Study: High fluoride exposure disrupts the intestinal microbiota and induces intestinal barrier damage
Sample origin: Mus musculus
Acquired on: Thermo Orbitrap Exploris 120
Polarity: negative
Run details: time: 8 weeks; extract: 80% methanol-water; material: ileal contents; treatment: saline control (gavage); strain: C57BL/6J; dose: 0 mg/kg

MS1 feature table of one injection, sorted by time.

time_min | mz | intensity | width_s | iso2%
5.79 | 422.107 | 1.3e6 | 3 | -
5.79 | 424.104 | 1.1e6 | 3 | -
5.79 | 207.836 | 5.9e5 | 3 | -
5.79 | 410.327 | 5.2e5 | 2 | -
5.79 | 380.165 | 3.5e6 | 3 | -
5.79 | 98.939 | 3.1e6 | 10 | -
5.79 | 497.093 | 3.0e6 | 2 | 11
5.79 | 365.230 | 2.8e6 | 3 | -
5.79 | 395.173 | 2.8e6 | 2 | -
5.79 | 460.081 | 2.3e6 | 3 | 41
5.79 | 135.895 | 2.3e6 | 3 | 33
5.79 | 792.575 | 1.8e6 | 3 | 15
5.79 | 393.137 | 7.8e5 | 1 | -
5.79 | 617.474 | 7.2e5 | 2 | -
5.79 | 705.529 | 6.9e5 | 3 | -
5.79 | 438.171 | 6.4e5 | 2 | -
5.79 | 279.163 | 6.0e5 | 28 | -
5.79 | 405.264 | 4.5e5 | 3 | -
5.80 | 436.282 | 3.3e6 | 3 | -
5.80 | 132.900 | 1.0e6 | 3 | -
5.80 | 233.154 | 9.9e5 | 3 | -
5.80 | 697.418 | 7.7e5 | 3 | 46
5.80 | 243.196 | 6.5e5 | 2 | -
5.80 | 393.275 | 3.1e6 | 2 | 5
5.80 | 638.276 | 2.5e6 | 4 | -
5.80 | 493.200 | 6.1e5 | 2 | -
5.80 | 100.939 | 4.7e5 | 3 | -
5.80 | 205.839 | 4.7e5 | 4 | -
5.81 | 529.301 | 2.3e6 | 2 | -
5.81 | 556.317 | 1.1e6 | 4 | 38
5.81 | 666.270 | 9.1e5 | 4 | -
5.81 | 457.332 | 6.8e5 | 3 | -
5.81 | 459.087 | 6.3e5 | 3 | -
5.81 | 469.295 | 6.3e5 | 3 | -
5.82 | 153.868 | 2.7e6 | 17 | -
5.82 | 155.865 | 1.7e6 | 17 | -
5.82 | 417.275 | 4.9e5 | 2 | -
5.82 | 466.291 | 1.3e6 | 3 | -
5.83 | 313.238 | 6.3e5 | 3 | -
5.83 | 426.267 | 5.2e5 | 3 | -
